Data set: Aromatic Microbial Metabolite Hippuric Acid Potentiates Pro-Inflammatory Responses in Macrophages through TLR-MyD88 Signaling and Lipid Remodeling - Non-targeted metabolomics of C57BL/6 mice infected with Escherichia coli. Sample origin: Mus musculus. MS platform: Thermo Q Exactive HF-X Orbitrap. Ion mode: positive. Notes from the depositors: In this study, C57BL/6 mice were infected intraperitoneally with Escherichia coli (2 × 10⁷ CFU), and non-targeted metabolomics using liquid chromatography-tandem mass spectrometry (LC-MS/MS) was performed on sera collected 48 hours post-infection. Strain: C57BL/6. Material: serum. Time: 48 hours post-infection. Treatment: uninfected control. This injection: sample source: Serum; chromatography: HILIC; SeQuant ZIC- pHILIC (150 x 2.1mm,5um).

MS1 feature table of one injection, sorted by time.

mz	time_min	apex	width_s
257.1501	6.19	4.6e5	16
399.2512	6.19	3.7e5	84
304.2487	6.21	7.4e5	89
84.0447	6.21	6.8e5	30
115.0870	6.21	6.6e5	42
196.1266	6.21	5.9e5	25
267.1723	6.21	3.3e5	12
193.1340	6.23	7.0e5	70
536.1663	6.23	5.7e5	15
391.2848	6.23	5.7e5	37
203.1225	6.23	5.5e5	19
126.0553	6.23	5.0e5	36
148.0608	6.23	4.5e5	11
190.1078	6.25	5.5e6	57
212.0894	6.25	1.4e6	6
339.1555	6.25	1.4e6	12
208.0610	6.25	1.4e6	36
313.1763	6.25	5.8e5	53
162.0765	6.27	2.2e6	17
204.1487	6.27	8.6e5	7
142.1172	6.27	5.2e5	51
126.0665	6.27	4.1e5	16
169.1268	6.27	3.6e5	13
496.3405	6.28	5.4e6	4
520.3407	6.28	3.0e6	6
84.0811	6.28	1.8e6	27
524.3723	6.28	1.6e6	8
522.3560	6.28	1.1e6	8
186.1129	6.28	8.2e5	15
153.0410	6.28	5.9e5	6
117.0914	6.28	4.5e5	17
202.1192	6.30	6.0e6	16
118.0890	6.30	3.7e6	8
144.9825	6.30	1.0e6	73
269.0884	6.32	2.3e6	15
132.0899	6.32	1.1e6	13
74.0602	6.32	6.2e5	17
249.1855	6.32	5.1e5	12
300.2022	6.32	4.8e5	15
256.1661	6.32	4.6e5	47
111.0808	6.32	3.5e5	21
201.0528	6.32	3.3e5	11
114.0666	6.34	4.9e6	11
286.1055	6.34	9.0e5	13
112.0872	6.34	7.4e5	72
137.0812	6.34	6.2e5	12
280.1629	6.34	5.8e5	95
291.0705	6.34	4.3e5	10
176.9928	6.34	3.8e5	16
132.1131	6.36	1.2e6	10
199.0640	6.36	1.1e6	18
83.0606	6.36	9.5e5	9
131.0900	6.36	7.2e5	26
146.9807	6.36	5.4e5	26
147.0557	6.36	3.8e5	18
132.0996	6.38	3.7e6	13
343.1903	6.38	2.2e6	27
129.0662	6.38	8.2e5	28
129.1050	6.38	5.4e5	12
428.2496	6.38	3.4e5	11
350.2073	6.38	3.4e5	16
86.1023	6.38	3.3e5	16
370.2341	6.40	1.7e6	35
118.0971	6.40	9.8e5	11
210.0799	6.40	6.8e5	29
115.0757	6.40	6.1e5	21
369.0094	6.40	5.5e5	25
82.0654	6.40	4.4e5	13
283.1756	6.40	4.0e5	26
123.1171	6.40	3.2e5	31
132.1046	6.42	6.3e6	9
132.1057	6.42	3.3e6	7
132.1074	6.42	1.3e6	4
80.0497	6.42	9.1e5	24
312.1116	6.42	3.6e5	20
138.1223	6.42	3.5e5	17
138.1161	6.43	2.0e6	31
118.0767	6.43	7.5e5	11
212.1205	6.43	5.3e5	26
141.1236	6.43	3.4e5	18
107.0858	6.43	3.2e5	29
69.0701	6.45	1.7e6	17
212.0896	6.45	1.4e6	17
147.0768	6.45	9.7e5	29
133.0862	6.45	5.5e5	31
91.1072	6.45	4.7e5	17
183.1021	6.45	3.4e5	53
631.1236	6.45	3.3e5	8
133.0992	6.47	1.5e6	17
83.0606	6.47	1.3e6	54
173.1289	6.47	1.0e6	30
144.6180	6.47	3.0e5	13
291.0318	6.49	4.7e5	16
87.0938	6.49	4.0e5	13
209.0926	6.51	6.7e6	10
496.3407	6.51	2.6e6	4
520.3408	6.51	1.6e6	6
192.0659	6.51	1.1e6	16
132.0903	6.51	9.9e5	13
468.2253	6.51	3.5e5	10
296.1708	6.51	3.4e5	13
62.0369	6.51	3.2e5	18
384.1499	6.51	3.1e5	16
104.0531	6.53	5.6e6	6
136.0761	6.53	7.0e5	16
354.1571	6.53	4.9e5	9
212.0698	6.53	4.9e5	45
212.1129	6.53	4.3e5	36
400.2449	6.53	3.5e5	56
100.0508	6.55	7.3e5	15
221.0925	6.55	7.0e5	18
140.1437	6.55	5.3e5	20
616.1776	6.55	4.2e5	67
128.0710	6.55	4.0e5	13
153.0411	6.57	1.4e6	26
176.1286	6.57	1.0e6	19
168.0693	6.57	7.1e5	74
107.0706	6.57	5.4e5	71
286.0764	6.57	5.1e5	13
212.1161	6.57	3.1e5	16
119.0899	6.58	5.3e6	10
150.0545	6.58	1.5e6	17
182.1028	6.58	1.3e6	12
94.0654	6.58	9.5e5	17
226.1079	6.58	4.8e5	34
234.0775	6.60	3.1e6	120
172.1165	6.60	1.4e6	88
109.1015	6.60	8.6e5	94
150.0434	6.60	7.4e5	15
239.1064	6.60	6.6e5	29
61.0109	6.60	5.4e5	8
163.0757	6.60	4.6e5	40
213.1238	6.62	6.8e5	39
141.0914	6.62	3.6e5	43
496.3406	6.64	1.7e6	6
150.0477	6.64	5.7e5	18
174.1241	6.64	4.1e5	19
151.0648	6.64	3.8e5	5
133.1056	6.66	6.0e6	7
130.0615	6.66	1.9e6	13
224.1133	6.66	1.6e6	17
150.0537	6.66	1.1e6	5
201.0875	6.66	8.6e5	24
318.1916	6.66	3.9e5	12
212.0897	6.68	1.7e6	29
218.1140	6.68	1.5e6	21
196.0808	6.68	9.1e5	80
222.1258	6.68	4.4e5	24
150.0718	6.68	3.7e5	20
173.1370	6.68	3.3e5	37
87.0266	6.70	2.0e6	17
56.0499	6.70	1.2e6	17
659.3368	6.70	6.7e5	9
159.0768	6.70	5.4e5	17
155.0755	6.70	4.7e5	17
286.1150	6.70	4.2e5	16
134.0604	6.70	4.0e5	28
140.0447	6.70	4.0e5	17
161.0965	6.70	3.6e5	56
122.0815	6.72	3.3e6	58
102.0553	6.72	3.1e6	20
361.1466	6.72	1.5e6	18
107.0657	6.72	6.3e5	16
260.0704	6.72	4.5e5	12
157.0719	6.72	4.4e5	20
228.0361	6.72	4.3e5	17
112.0508	6.73	2.9e6	5
222.0977	6.73	1.0e6	39
111.0669	6.73	5.4e5	52
128.0280	6.73	3.6e5	12
246.1341	6.73	3.5e5	29
262.1443	6.73	3.1e5	22
150.0620	6.75	3.7e6	16
85.1324	6.75	2.7e6	7
135.0279	6.75	2.1e6	18
150.0648	6.75	1.1e6	7
150.0744	6.75	7.8e5	9
121.0724	6.75	7.7e5	12
156.0753	6.75	7.2e5	13
212.1065	6.75	4.9e5	15
212.0716	6.75	4.7e5	15
304.0619	6.75	4.4e5	14
150.0558	6.77	2.8e6	14
109.0636	6.77	2.7e6	19
158.0683	6.77	2.5e6	20
155.0692	6.77	2.5e6	20
139.0506	6.77	2.5e6	15
59.0607	6.77	2.4e6	66
150.0624	6.77	2.3e6	10
157.0612	6.77	1.5e6	26
150.0440	6.77	9.4e5	14
104.0678	6.77	9.2e5	5
250.0514	6.77	5.9e5	43
156.0764	6.77	5.0e5	15
388.1905	6.77	5.0e5	19
172.0972	6.77	4.4e5	44
104.0620	6.77	4.0e5	7
133.0351	6.77	3.1e5	10
188.0711	6.79	6.0e6	3
151.0558	6.79	1.3e6	14
150.0637	6.79	7.5e5	20
150.0657	6.79	6.9e5	9
105.0008	6.79	4.2e5	18
371.1487	6.79	4.1e5	15
134.0315	6.79	3.3e5	21
91.0400	6.79	3.2e5	20
152.0630	6.81	1.0e6	9
218.1109	6.81	3.8e5	37
141.1138	6.83	5.9e6	39
88.0760	6.83	4.5e6	72
188.1285	6.85	2.5e6	17
315.1589	6.85	1.3e6	53
423.1834	6.85	6.3e5	29
104.0681	6.85	5.4e5	7
104.0629	6.85	3.7e5	17
173.0813	6.87	1.0e6	36
266.0753	6.87	6.7e5	12
171.1384	6.87	3.2e5	34
487.1791	6.88	3.5e6	9
139.0506	6.88	3.1e6	11
119.0165	6.88	2.7e6	22
113.0478	6.88	5.2e5	11
348.0671	6.88	3.7e5	13
228.1963	6.88	3.6e5	35
245.0903	6.88	3.4e5	10
168.0659	6.88	3.1e5	37
239.1395	6.90	5.6e6	80
58.0655	6.90	1.7e6	17
455.1813	6.90	1.7e6	12
136.0430	6.90	1.2e6	21
186.0766	6.90	8.2e5	40
134.0815	6.90	3.9e5	21
280.2640	6.90	3.0e5	38
148.0972	6.92	6.0e6	7
173.0925	6.92	1.6e6	21
130.0654	6.92	6.1e5	7
310.1544	6.92	5.7e5	7
201.0528	6.92	5.3e5	16
117.0568	6.92	3.3e5	7
105.0680	6.94	6.4e5	18
448.1832	6.94	4.2e5	10
267.0592	6.96	1.1e6	13
143.0731	6.96	8.1e5	6
104.0793	6.96	7.2e5	6
172.0374	6.96	6.5e5	18
193.0975	6.96	5.7e5	8
443.2296	6.96	3.1e5	17
159.0921	6.98	7.1e6	7
520.3407	6.98	6.0e6	4
245.0773	6.98	3.4e6	12
209.0561	6.98	9.2e5	13
205.0895	6.98	9.2e5	17
188.0637	6.98	8.4e5	9
205.1069	6.98	5.8e5	8
283.1268	6.98	5.2e5	8
186.1494	6.98	3.0e5	31
132.0811	7.00	5.7e6	7
244.1184	7.00	6.2e5	12
143.1070	7.00	4.9e5	53
155.0455	7.00	4.9e5	11
163.0757	7.00	4.8e5	28
359.1007	7.00	4.7e5	12
420.3197	7.00	4.0e5	6
122.0815	7.01	3.4e6	26
155.0108	7.01	2.3e6	21
497.1345	7.01	8.9e5	11
117.0575	7.01	8.7e5	10
212.1495	7.01	8.4e5	55
126.0553	7.01	7.4e5	29
158.0452	7.01	6.4e5	12
174.1605	7.01	5.5e5	12
235.1374	7.01	3.4e5	46
416.1856	7.03	3.0e6	15
51.2736	7.03	3.0e6	18
206.0951	7.03	2.5e6	16
175.0718	7.03	2.1e6	12
130.0654	7.03	1.7e6	9
367.1503	7.03	4.0e5	8
193.0967	7.03	3.8e5	16
232.1184	7.03	3.6e5	9
91.0545	7.05	2.3e6	67
189.0682	7.05	9.6e5	17
98.9845	7.05	8.7e5	33
142.0655	7.05	8.6e5	16
51.5245	7.05	3.9e5	17
113.0600	7.05	3.2e5	31
194.0486	7.05	3.1e5	31
132.0811	7.07	6.3e6	10
496.3407	7.07	4.3e6	4
170.0604	7.07	3.5e6	16
520.3405	7.07	2.8e6	4
173.0813	7.07	1.1e6	24
160.0761	7.07	1.1e6	17
115.0545	7.07	6.7e5	10
245.1613	7.07	5.8e5	16
283.0750	7.07	4.7e5	12
51.5248	7.07	3.5e5	18
125.1077	7.07	3.4e5	63
304.1759	7.07	3.3e5	9
129.0913	7.07	3.2e5	43
212.1014	7.09	1.8e6	29
207.1017	7.09	1.2e6	12
231.1709	7.09	4.0e5	17
332.1860	7.09	3.3e5	66
445.1206	7.09	3.1e5	45
132.1022	7.11	7.4e6	9
295.1293	7.11	6.3e6	8
84.0810	7.11	2.4e6	4
207.1043	7.11	2.1e6	12
176.1286	7.11	2.1e6	13
143.0732	7.11	1.6e6	10
308.1610	7.11	1.0e6	20
74.0238	7.11	8.8e5	15
276.1963	7.11	7.4e5	71
177.0874	7.11	4.2e5	11
207.0980	7.11	3.9e5	16
125.0965	7.11	3.1e5	11
188.0750	7.13	1.6e6	16
213.0952	7.13	1.4e6	77
300.1082	7.13	7.9e5	8
213.0926	7.13	6.7e5	30
142.0866	7.13	3.3e5	9
243.0535	7.15	1.2e6	22
431.1696	7.15	6.7e5	17
205.1076	7.15	3.3e5	13
330.1705	7.15	3.2e5	20
114.0917	7.16	7.1e6	11
196.0972	7.16	9.0e5	12
199.1698	7.16	7.3e5	72
115.0545	7.16	5.9e5	7
53.0231	7.18	2.3e6	84
53.0235	7.18	1.7e6	86
143.0819	7.18	1.1e6	15
249.0615	7.18	8.9e5	20
118.0964	7.18	8.6e5	6
294.5993	7.18	5.7e5	7
126.0665	7.18	4.2e5	10
161.1006	7.18	3.8e5	11
496.3405	7.20	7.4e6	3
133.0611	7.20	6.8e6	9
84.0810	7.20	5.2e6	6
520.3407	7.20	4.7e6	4
322.1766	7.20	6.1e5	12
334.1765	7.20	6.0e5	9
182.0486	7.20	5.1e5	9
217.1551	7.20	4.6e5	16
356.2184	7.20	3.9e5	15
127.0505	7.22	2.4e6	8
215.0947	7.22	7.8e5	67
338.3421	7.22	5.1e5	76
212.0780	7.22	3.6e5	42
161.0965	7.22	3.4e5	6
147.0767	7.24	6.2e5	8
114.0917	7.26	6.9e6	9
119.0836	7.26	1.5e6	15
159.0655	7.26	1.2e6	4
80.0497	7.26	8.7e5	30
212.1136	7.26	4.6e5	34
146.1179	7.26	3.4e5	25
99.0443	7.26	3.0e5	15
160.0972	7.28	5.2e6	15
120.0908	7.28	1.5e6	16
159.1132	7.28	8.3e5	15
329.1745	7.28	8.1e5	18
238.0748	7.28	4.6e5	8
188.1033	7.28	4.3e5	17
244.1296	7.28	4.1e5	10
162.0764	7.30	1.4e6	8
123.0970	7.30	1.0e6	15
196.0641	7.30	5.9e5	13
55.0546	7.30	5.5e5	13
96.0810	7.30	3.9e5	12
386.2027	7.30	3.9e5	6
212.0993	7.31	2.9e6	9
235.1657	7.31	1.8e6	10
117.0678	7.31	1.3e6	8
212.1023	7.31	1.3e6	10
138.0552	7.31	1.1e6	4
140.0685	7.31	9.6e5	12
272.1343	7.31	8.5e5	11
286.1500	7.31	7.5e5	8
372.1870	7.31	5.3e5	10
204.1234	7.33	5.9e6	4
77.0914	7.33	2.7e6	13
118.0840	7.33	2.5e6	9
84.0810	7.33	2.3e6	7
320.1608	7.33	6.3e5	12
134.1179	7.33	4.5e5	33
291.1054	7.33	3.1e5	8
116.0595	7.35	1.0e6	4
118.0910	7.35	6.6e5	16
418.1573	7.35	5.8e5	13
277.0898	7.35	5.0e5	7
126.0551	7.35	4.5e5	9
162.0505	7.35	4.5e5	12
240.1095	7.37	4.5e6	11
116.0808	7.37	3.4e6	9
118.0891	7.37	3.0e6	11
116.0557	7.37	7.9e5	11
164.0743	7.37	7.0e5	8
